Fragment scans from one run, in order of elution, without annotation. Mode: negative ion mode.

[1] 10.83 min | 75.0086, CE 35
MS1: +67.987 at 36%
#Peak m/z  Height
51.075  903
53.278  970
64.877  890
65.866  812
69.274  967
75.008  999

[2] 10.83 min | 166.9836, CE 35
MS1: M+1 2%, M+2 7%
#Peak m/z  Height
106.877  322
120.941  409
138.952  902
148.973  999
154.980  264
159.874  293
166.983  919

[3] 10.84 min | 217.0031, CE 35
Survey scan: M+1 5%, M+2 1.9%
#Peak m/z  Height
59.013  999
64.941  74
174.992  236
217.003  70

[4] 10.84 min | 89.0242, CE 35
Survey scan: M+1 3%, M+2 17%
#Peak m/z  Height
59.050  417
70.988  387
77.505  430
89.024  999

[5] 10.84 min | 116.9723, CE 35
#Peak m/z  Height
55.436  344
57.249  330
57.874  343
59.013  999
64.593  368
73.029  702
82.258  403
82.496  407
99.925  573

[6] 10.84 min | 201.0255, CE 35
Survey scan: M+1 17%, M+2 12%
#Peak m/z  Height
59.013  999
73.136  120
92.270  148
102.335  160
112.584  133
161.938  133
173.542  418
199.441  155

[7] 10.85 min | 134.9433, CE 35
#Peak m/z  Height
54.082  508
59.013  999
64.937  510
68.981  479
72.010  540
100.046  613
132.082  534

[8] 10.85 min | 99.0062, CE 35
#Peak m/z  Height
59.013  813
59.639  230
60.993  999
73.253  209
83.286  232

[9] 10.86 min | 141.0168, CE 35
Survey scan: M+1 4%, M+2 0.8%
#Peak m/z  Height
59.014  999

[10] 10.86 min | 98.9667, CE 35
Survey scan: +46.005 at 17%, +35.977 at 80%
#Peak m/z  Height
59.013  622
59.082  190
60.993  999
87.919  187
95.116  219

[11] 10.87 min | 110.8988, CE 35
#Peak m/z  Height
51.706  765
55.027  720
60.189  720
62.708  999
65.836  711
67.356  810
68.577  704
74.074  702
78.340  753
107.462  710

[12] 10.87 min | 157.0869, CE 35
#Peak m/z  Height
59.014  999

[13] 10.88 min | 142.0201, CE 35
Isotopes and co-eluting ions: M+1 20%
#Peak m/z  Height
50.928  41
59.013  999
59.943  43
60.017  244
62.953  43
84.053  42

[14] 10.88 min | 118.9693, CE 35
#Peak m/z  Height
59.014  999

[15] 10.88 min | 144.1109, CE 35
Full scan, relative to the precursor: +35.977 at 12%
#Peak m/z  Height
51.052  315
59.013  321
60.017  279
61.988  999
83.927  249
89.020  295

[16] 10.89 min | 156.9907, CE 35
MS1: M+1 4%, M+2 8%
#Peak m/z  Height
59.014  999

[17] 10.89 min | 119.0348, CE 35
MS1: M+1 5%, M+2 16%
#Peak m/z  Height
59.014  999

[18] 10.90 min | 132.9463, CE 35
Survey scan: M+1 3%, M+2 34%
#Peak m/z  Height
59.014  999
69.989  208
73.620  214
75.070  209

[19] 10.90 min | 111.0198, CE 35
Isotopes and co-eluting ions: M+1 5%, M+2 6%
#Peak m/z  Height
54.833  430
56.090  437
63.004  387
69.742  414
71.695  445
74.278  402
75.727  400
83.227  384
86.591  375
86.937  383
98.169  408
98.358  469
98.546  441
109.310  502
111.019  999

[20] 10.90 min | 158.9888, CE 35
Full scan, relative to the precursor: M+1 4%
#Peak m/z  Height
59.014  999
61.018  47

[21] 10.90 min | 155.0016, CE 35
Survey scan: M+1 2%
#Peak m/z  Height
59.014  999

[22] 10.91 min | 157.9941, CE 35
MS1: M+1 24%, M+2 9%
#Peak m/z  Height
59.014  999
60.017  286

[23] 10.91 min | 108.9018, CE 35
#Peak m/z  Height
62.800  999
90.686  824
91.468  871
92.659  949
93.485  846

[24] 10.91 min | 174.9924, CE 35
#Peak m/z  Height
59.013  999
65.992  241
69.098  201
170.840  235

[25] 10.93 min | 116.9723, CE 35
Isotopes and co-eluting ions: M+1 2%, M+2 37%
#Peak m/z  Height
59.013  999
73.029  775
75.008  453
108.939  451

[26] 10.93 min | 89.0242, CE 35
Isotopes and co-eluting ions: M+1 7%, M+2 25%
#Peak m/z  Height
52.947  344
57.925  329
59.013  401
89.024  999

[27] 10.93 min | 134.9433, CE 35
#Peak m/z  Height
59.013  999
63.004  423
90.950  494
107.036  493
125.842  471

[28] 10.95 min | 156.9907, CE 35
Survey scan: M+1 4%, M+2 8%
#Peak m/z  Height
59.014  999

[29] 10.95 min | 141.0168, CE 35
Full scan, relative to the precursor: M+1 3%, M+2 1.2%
#Peak m/z  Height
59.014  999

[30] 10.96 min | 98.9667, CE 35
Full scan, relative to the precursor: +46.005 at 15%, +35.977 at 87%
#Peak m/z  Height
57.247  335
58.983  282
59.013  766
60.993  999
63.842  330
75.273  268
78.261  288
78.446  274

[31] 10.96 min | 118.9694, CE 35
#Peak m/z  Height
59.014  999

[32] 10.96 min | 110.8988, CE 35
#Peak m/z  Height
57.049  915
86.989  999
97.875  869
97.981  841

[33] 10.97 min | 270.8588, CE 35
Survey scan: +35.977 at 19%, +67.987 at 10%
#Peak m/z  Height
60.064  815
139.013  990
169.882  927
245.989  892
248.159  999

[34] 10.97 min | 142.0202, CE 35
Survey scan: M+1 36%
#Peak m/z  Height
51.003  41
53.205  46
59.013  999
60.017  162
62.223  47
69.869  44
90.631  41
97.661  51
114.499  48

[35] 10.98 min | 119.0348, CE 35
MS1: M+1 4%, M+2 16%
#Peak m/z  Height
59.014  999

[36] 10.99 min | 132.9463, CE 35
#Peak m/z  Height
59.014  999
65.367  125
72.743  118
76.037  138
91.864  141

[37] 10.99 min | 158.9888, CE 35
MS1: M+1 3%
#Peak m/z  Height
59.013  999

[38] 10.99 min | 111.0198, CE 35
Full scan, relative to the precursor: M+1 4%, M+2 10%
#Peak m/z  Height
51.042  375
52.083  338
75.957  479
82.009  378
91.884  402
111.019  999

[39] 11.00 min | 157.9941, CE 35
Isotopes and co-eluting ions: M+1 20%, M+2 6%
#Peak m/z  Height
59.014  999
60.017  291

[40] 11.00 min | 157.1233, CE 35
#Peak m/z  Height
59.014  999

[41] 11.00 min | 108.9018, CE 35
#Peak m/z  Height
54.881  999
60.329  935
69.051  997
76.761  924
83.261  813

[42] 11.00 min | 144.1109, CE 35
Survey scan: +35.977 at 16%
#Peak m/z  Height
60.017  485
61.988  999
79.060  354
91.991  415
97.108  336
127.070  404

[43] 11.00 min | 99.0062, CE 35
#Peak m/z  Height
50.897  180
55.564  187
56.634  175
58.839  185
59.013  611
60.993  999
65.792  198
96.701  197

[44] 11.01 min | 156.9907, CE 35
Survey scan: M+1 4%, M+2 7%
#Peak m/z  Height
59.014  999

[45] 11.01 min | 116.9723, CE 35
#Peak m/z  Height
59.013  999
73.029  556
81.085  314
99.925  301

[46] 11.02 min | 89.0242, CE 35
#Peak m/z  Height
54.679  344
56.735  351
62.867  361
89.024  999

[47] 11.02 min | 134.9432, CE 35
#Peak m/z  Height
59.013  999
63.023  577
114.977  482

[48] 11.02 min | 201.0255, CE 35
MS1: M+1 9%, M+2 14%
#Peak m/z  Height
59.014  999
76.092  107
81.954  101
126.168  125

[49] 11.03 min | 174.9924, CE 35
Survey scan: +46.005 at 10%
#Peak m/z  Height
55.397  232
59.013  999
60.669  206
62.475  206
83.757  225
87.306  226
91.015  215
96.183  231
129.650  245
172.511  214

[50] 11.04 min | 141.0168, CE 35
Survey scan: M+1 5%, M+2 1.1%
#Peak m/z  Height
59.013  999

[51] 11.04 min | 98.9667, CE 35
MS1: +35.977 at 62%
#Peak m/z  Height
59.013  388
60.993  999
60.994  204
77.034  175

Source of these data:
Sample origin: Vibrio cholerae
Mass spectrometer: Thermo Fusion Orbitrap
Method: hilic neg
Strain: N16961 background
Material: bacterial cells
Run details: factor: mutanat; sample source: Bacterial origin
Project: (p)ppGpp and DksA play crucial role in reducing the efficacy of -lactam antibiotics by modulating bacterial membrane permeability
